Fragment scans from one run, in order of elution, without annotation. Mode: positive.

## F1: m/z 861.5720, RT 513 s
| mz | Int. |
| :--- | :--- |
| 241.102 | 28.49 |
| 415.170 | 28.49 |
| 471.234 | 90.67 |
| 472.246 | 25.00 |
| 472.333 | 40.41 |
| 474.354 | 81.69 |
| 477.317 | 100.00 |
| 527.299 | 79.93 |
| 528.301 | 33.72 |
| 563.222 | 27.91 |
| 581.228 | 36.33 |
| 582.229 | 25.59 |
| 637.285 | 30.22 |
| 859.551 | 25.59 |

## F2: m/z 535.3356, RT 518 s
| mz | Int. |
| :--- | :--- |
| 181.118 | 49.59 |
| 211.055 | 70.41 |
| 236.123 | 75.20 |
| 241.090 | 49.59 |
| 254.169 | 51.18 |
| 256.261 | 100.00 |
| 282.286 | 56.79 |
| 307.100 | 51.99 |
| 309.277 | 80.00 |
| 310.285 | 63.99 |
| 402.333 | 48.01 |
| 423.198 | 66.39 |
| 477.321 | 60.78 |
| 533.437 | 62.40 |

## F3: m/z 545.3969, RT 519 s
| mz | Int. |
| :--- | :--- |
| 104.995 | 19.73 |
| 139.069 | 15.71 |
| 167.065 | 16.64 |
| 179.067 | 17.10 |
| 183.062 | 16.94 |
| 183.166 | 30.81 |
| 185.075 | 45.46 |
| 225.071 | 100.00 |
| 281.133 | 21.42 |
| 339.229 | 16.94 |
| 437.207 | 17.87 |
| 478.326 | 17.57 |
| 489.315 | 24.80 |
| 543.413 | 19.73 |

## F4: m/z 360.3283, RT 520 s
| mz | Int. |
| :--- | :--- |
| 95.080 | 43.90 |
| 107.046 | 52.83 |
| 149.018 | 100.00 |
| 197.007 | 34.96 |
| 206.070 | 44.73 |
| 207.996 | 33.33 |
| 238.081 | 34.96 |
| 297.141 | 41.46 |
| 304.106 | 39.84 |
| 323.341 | 45.53 |
| 331.147 | 40.65 |
| 342.226 | 37.40 |
| 353.125 | 33.33 |
| 358.217 | 34.96 |

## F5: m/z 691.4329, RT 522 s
| mz | Int. |
| :--- | :--- |
| 184.067 | 64.01 |
| 191.147 | 60.99 |
| 236.023 | 71.98 |
| 240.146 | 74.02 |
| 241.100 | 79.00 |
| 279.113 | 83.99 |
| 305.141 | 58.99 |
| 308.144 | 100.00 |
| 335.185 | 56.99 |
| 413.266 | 75.98 |
| 610.470 | 78.02 |
| 631.409 | 70.01 |
| 683.597 | 58.99 |
| 689.475 | 92.98 |

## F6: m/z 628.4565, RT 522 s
| mz | Int. |
| :--- | :--- |
| 173.074 | 34.77 |
| 219.096 | 53.42 |
| 251.089 | 64.50 |
| 252.087 | 34.40 |
| 269.099 | 100.00 |
| 308.144 | 44.43 |
| 325.161 | 49.10 |
| 396.274 | 36.21 |
| 411.292 | 32.98 |
| 436.283 | 30.47 |
| 456.281 | 41.58 |
| 561.387 | 30.47 |
| 568.424 | 51.61 |
| 625.629 | 32.62 |

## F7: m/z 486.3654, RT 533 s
| mz | Int. |
| :--- | :--- |
| 121.091 | 16.80 |
| 123.076 | 15.75 |
| 135.074 | 17.84 |
| 150.056 | 16.27 |
| 167.062 | 14.70 |
| 223.092 | 14.70 |
| 223.214 | 15.75 |
| 235.207 | 14.43 |
| 335.156 | 14.17 |
| 353.155 | 14.43 |
| 374.226 | 100.00 |
| 374.695 | 18.89 |
| 375.230 | 30.71 |
| 399.274 | 17.84 |

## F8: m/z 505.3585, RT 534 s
| mz | Int. |
| :--- | :--- |
| 144.042 | 24.38 |
| 179.068 | 23.88 |
| 181.084 | 28.86 |
| 250.853 | 22.89 |
| 279.074 | 22.89 |
| 359.252 | 27.37 |
| 383.258 | 24.88 |
| 391.206 | 31.84 |
| 393.218 | 27.86 |
| 393.268 | 25.37 |
| 395.241 | 23.88 |
| 473.034 | 22.39 |
| 487.263 | 22.39 |
| 503.331 | 100.00 |

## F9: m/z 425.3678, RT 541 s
| mz | Int. |
| :--- | :--- |
| 105.062 | 81.71 |
| 167.007 | 83.10 |
| 229.006 | 91.55 |
| 243.121 | 74.65 |
| 252.909 | 100.00 |
| 270.113 | 84.49 |
| 270.944 | 73.26 |
| 296.028 | 69.03 |
| 296.274 | 70.43 |
| 312.033 | 71.82 |
| 339.226 | 80.27 |
| 343.207 | 74.65 |
| 375.061 | 88.72 |
| 398.309 | 71.82 |

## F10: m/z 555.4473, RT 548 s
| mz | Int. |
| :--- | :--- |
| 163.109 | 7.88 |
| 169.045 | 8.47 |
| 180.090 | 7.37 |
| 190.119 | 7.54 |
| 206.112 | 6.95 |
| 209.112 | 11.61 |
| 236.123 | 100.00 |
| 237.126 | 16.78 |
| 254.135 | 20.34 |
| 366.255 | 13.05 |
| 391.279 | 27.95 |
| 392.283 | 7.29 |
| 448.268 | 12.12 |
| 498.358 | 10.51 |

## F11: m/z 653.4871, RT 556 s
| mz | Int. |
| :--- | :--- |
| 228.133 | 18.30 |
| 246.144 | 26.93 |
| 247.132 | 18.53 |
| 274.141 | 42.92 |
| 292.151 | 100.00 |
| 293.157 | 38.67 |
| 294.155 | 13.46 |
| 310.161 | 78.96 |
| 311.163 | 14.38 |
| 334.161 | 27.51 |
| 335.165 | 11.62 |
| 422.289 | 11.16 |
| 440.183 | 24.62 |
| 478.324 | 11.85 |

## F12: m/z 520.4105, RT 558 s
| mz | Int. |
| :--- | :--- |
| 149.093 | 16.43 |
| 163.108 | 13.49 |
| 173.094 | 9.97 |
| 183.105 | 10.68 |
| 191.103 | 13.62 |
| 209.112 | 25.42 |
| 225.075 | 13.34 |
| 232.127 | 15.87 |
| 237.107 | 11.38 |
| 250.138 | 100.00 |
| 251.145 | 15.73 |
| 278.135 | 35.25 |
| 279.137 | 12.08 |
| 408.267 | 11.66 |

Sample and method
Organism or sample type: Homo sapiens
Acquired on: maXis
This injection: material: sputum; clinical group: cystic fibrosis; extract: ethyl acetate then methanol
Data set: Old Sputum Longitudinal
